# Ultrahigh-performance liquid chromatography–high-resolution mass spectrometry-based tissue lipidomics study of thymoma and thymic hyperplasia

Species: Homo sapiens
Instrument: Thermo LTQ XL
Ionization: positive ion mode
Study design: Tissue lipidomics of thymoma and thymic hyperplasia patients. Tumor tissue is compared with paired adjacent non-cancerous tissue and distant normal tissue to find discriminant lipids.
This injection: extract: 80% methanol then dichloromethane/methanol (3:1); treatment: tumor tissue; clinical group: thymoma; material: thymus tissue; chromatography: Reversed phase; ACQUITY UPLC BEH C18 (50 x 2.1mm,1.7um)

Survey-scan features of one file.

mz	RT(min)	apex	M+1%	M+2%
577.602	15.05	2.1e4	-	-
617.596	15.05	1.7e4	-	-
162.159	15.05	1.4e4	-	-
198.719	15.05	1.3e4	-	-
772.271	15.06	6.8e4	56	38
1100.785	15.06	5.3e4	68	-
648.586	15.06	2.1e4	-	-
648.673	15.06	2.1e4	48	-
648.574	15.06	1.9e4	48	-
648.697	15.06	1.6e4	41	-
591.580	15.08	5.0e4	37	9
718.632	15.08	3.9e4	43	-
896.707	15.08	3.4e4	52	18
632.622	15.08	1.6e4	-	-
719.700	15.08	1.6e4	39	-
273.493	15.08	1.2e4	-	-
708.611	15.09	5.7e4	42	-
674.642	15.09	5.5e4	36	-
667.669	15.09	4.1e4	46	-
1180.164	15.09	3.7e4	96	32
656.579	15.09	2.6e4	49	-
611.643	15.11	9.3e4	35	5
736.643	15.11	8.9e4	41	7
682.596	15.11	8.1e4	33	-
565.564	15.11	4.2e4	30	-
720.647	15.11	2.4e4	40	-
266.284	15.12	7.1e4	12	-
523.554	15.12	4.6e4	28	-
1038.065	15.12	2.8e4	79	27
762.657	15.12	2.1e4	59	-
693.620	15.12	1.9e4	-	-
734.626	15.12	1.3e4	57	-
805.809	15.14	5.6e4	43	14
575.585	15.14	2.8e4	44	-
294.315	15.14	2.3e4	23	-
196.843	15.14	1.5e4	-	-
828.644	15.16	2.9e4	53	16
1090.095	15.16	2.0e4	73	39
533.533	15.16	1.4e4	-	-
665.690	15.17	5.5e4	48	9
592.601	15.17	2.1e4	30	-
1076.787	15.19	1.1e5	58	21
676.621	15.19	1.4e4	35	-
802.630	15.20	7.1e4	45	10
906.257	15.20	6.0e4	84	55
812.695	15.22	4.4e4	-	-
1126.801	15.22	2.9e4	66	-
532.518	15.22	2.0e4	49	-
584.574	15.22	2.0e4	42	-
689.689	15.22	1.9e4	45	-
604.612	15.22	1.8e4	28	-
559.554	15.24	1.0e5	25	6
650.643	15.24	8.4e4	31	7
620.632	15.24	3.3e4	36	-
578.596	15.24	2.1e4	-	-
695.701	15.25	1.4e4	52	-
577.601	15.27	2.4e4	23	-
1026.770	15.29	1.5e4	66	-
311.013	15.30	7.4e4	-	-
1052.787	15.30	3.9e4	59	22
1102.802	15.30	3.3e4	60	-
830.698	15.32	5.4e4	44	15
662.643	15.32	4.7e4	34	8
906.728	15.32	2.0e4	52	-
932.788	15.32	1.3e4	74	-
856.713	15.34	4.4e4	37	18
250.956	15.35	3.8e4	-	-
596.596	15.35	2.9e4	-	-
636.628	15.37	4.9e4	32	-
694.633	15.39	6.4e4	30	-
880.713	15.39	4.0e4	51	20
722.664	15.39	2.9e4	41	-
914.778	15.39	2.6e4	65	-
1128.817	15.39	1.4e4	89	-
696.648	15.40	4.6e4	34	-
760.643	15.40	3.8e4	42	-
942.809	15.40	3.5e4	-	-
546.559	15.40	1.5e4	31	-
724.524	15.40	1.4e4	58	-
668.618	15.42	1.2e5	26	-
132.101	15.42	9.8e4	-	-
788.674	15.42	3.0e4	52	-
840.685	15.47	6.5e4	55	13
943.812	15.47	2.0e4	-	-
812.653	15.49	5.1e4	48	13
123.055	15.49	4.1e4	-	-
608.632	15.49	3.3e4	28	-
874.321	15.49	2.3e4	62	39
898.722	15.49	1.9e4	58	17
1078.803	15.51	5.6e4	63	-
872.707	15.51	2.9e4	47	15
100.111	15.51	1.2e4	-	-
712.643	15.52	5.7e4	45	9
1052.786	15.52	4.4e4	61	-
684.612	15.52	4.3e4	37	-
940.793	15.52	1.6e4	62	-
1104.815	15.52	1.3e4	70	-
710.628	15.54	1.0e5	35	-
736.644	15.56	1.1e5	38	-
676.658	15.56	2.3e4	44	-
177.033	15.58	1.2e5	4	-
744.651	15.58	1.7e4	-	-
980.274	15.58	1.6e4	94	74
437.344	15.58	1.5e4	-	-
695.700	15.59	2.0e4	49	-
762.659	15.61	4.3e4	44	-
1028.786	15.61	2.8e4	56	24
917.797	15.61	2.6e4	-	-
699.593	15.61	1.3e4	38	-
1054.802	15.63	4.4e4	61	17
788.674	15.63	4.1e4	38	-
791.693	15.63	3.3e4	-	-
888.762	15.63	2.0e4	-	-
725.689	15.63	1.6e4	51	-
240.268	15.63	1.3e4	15	-
619.612	15.64	8.5e4	27	7
586.590	15.64	6.8e4	28	5
639.675	15.64	6.1e4	33	-
691.705	15.64	3.6e4	48	-
551.585	15.64	2.3e4	39	-
116.106	15.64	1.6e4	-	-
1005.795	15.64	1.4e4	63	-
864.762	15.64	1.3e4	-	-
830.660	15.66	1.6e4	44	-
593.597	15.68	1.4e5	24	4
842.721	15.70	2.6e4	71	15
814.688	15.70	2.0e4	-	-
612.605	15.70	1.3e4	44	-
790.690	15.71	7.6e4	-	-
944.825	15.71	3.5e4	59	20
724.642	15.71	1.3e4	49	-
918.809	15.73	5.5e4	53	15
890.778	15.73	3.1e4	60	-
118.086	15.75	1.0e5	-	-
561.566	15.75	1.8e4	-	-
588.605	15.75	1.6e4	40	-
1080.814	15.75	1.4e4	-	-
916.794	15.76	4.9e4	-	-
561.570	15.78	5.3e4	28	5
778.690	15.78	3.0e4	53	12
750.658	15.80	1.9e4	50	-
752.556	15.80	1.9e4	42	-
840.705	15.80	1.5e4	-	-
910.762	15.80	1.4e4	68	-
869.739	15.80	1.2e4	-	-
920.768	15.85	4.5e4	56	19
892.736	15.85	3.6e4	58	-
436.341	15.87	8.4e4	-	-
113.107	15.87	6.8e4	-	-
145.169	15.87	6.6e4	-	-
116.143	15.87	5.6e4	-	-
948.339	15.87	3.3e4	95	65
221.060	15.88	1.6e4	-	-
804.705	15.88	1.6e4	-	-
920.826	15.90	3.8e4	56	15
1030.802	15.90	1.4e4	54	-
740.675	15.92	7.6e4	37	8
712.643	15.92	6.0e4	37	8
892.794	15.92	3.2e4	51	-
946.840	15.92	2.3e4	68	-
130.158	15.92	1.7e4	-	-
593.595	15.92	1.4e4	-	-
738.660	15.94	1.2e5	37	3
1056.817	15.94	2.3e4	72	22
104.070	15.97	1.5e4	-	-
214.089	15.99	1.5e4	-	-
978.785	15.99	1.2e4	62	-
1033.827	16.01	1.8e4	74	25
103.130	16.02	2.6e4	-	-
1004.800	16.02	1.9e4	70	19
125.107	16.02	1.6e4	-	-
1061.823	16.04	4.1e4	69	-
996.798	16.04	1.5e4	62	18
1030.817	16.04	1.2e4	61	24
968.766	16.06	1.6e4	69	-
588.606	16.08	6.2e4	30	-
693.721	16.08	2.1e4	54	-
614.621	16.08	1.9e4	27	-
268.299	16.08	1.7e4	-	-
897.771	16.09	7.9e4	29	-
196.838	16.09	1.2e4	-	-
942.751	16.11	1.2e4	60	-
100.974	16.13	1.1e5	-	-
101.085	16.13	7.5e4	-	-
885.670	16.13	2.3e4	66	21
863.690	16.13	2.1e4	74	40
1037.822	16.13	2.0e4	46	22
101.196	16.13	2.0e4	-	-
893.739	16.13	1.5e4	-	-
726.658	16.13	1.4e4	48	-
752.674	16.14	5.0e4	45	-
918.751	16.14	4.3e4	65	-
1022.357	16.14	2.8e4	91	80
783.767	16.14	1.6e4	51	-
936.777	16.14	1.5e4	81	34
752.556	16.14	1.2e4	49	-
102.533	16.16	3.0e4	-	-
621.627	16.16	2.8e4	40	-
102.645	16.16	1.8e4	-	-
880.675	16.16	1.3e4	-	-
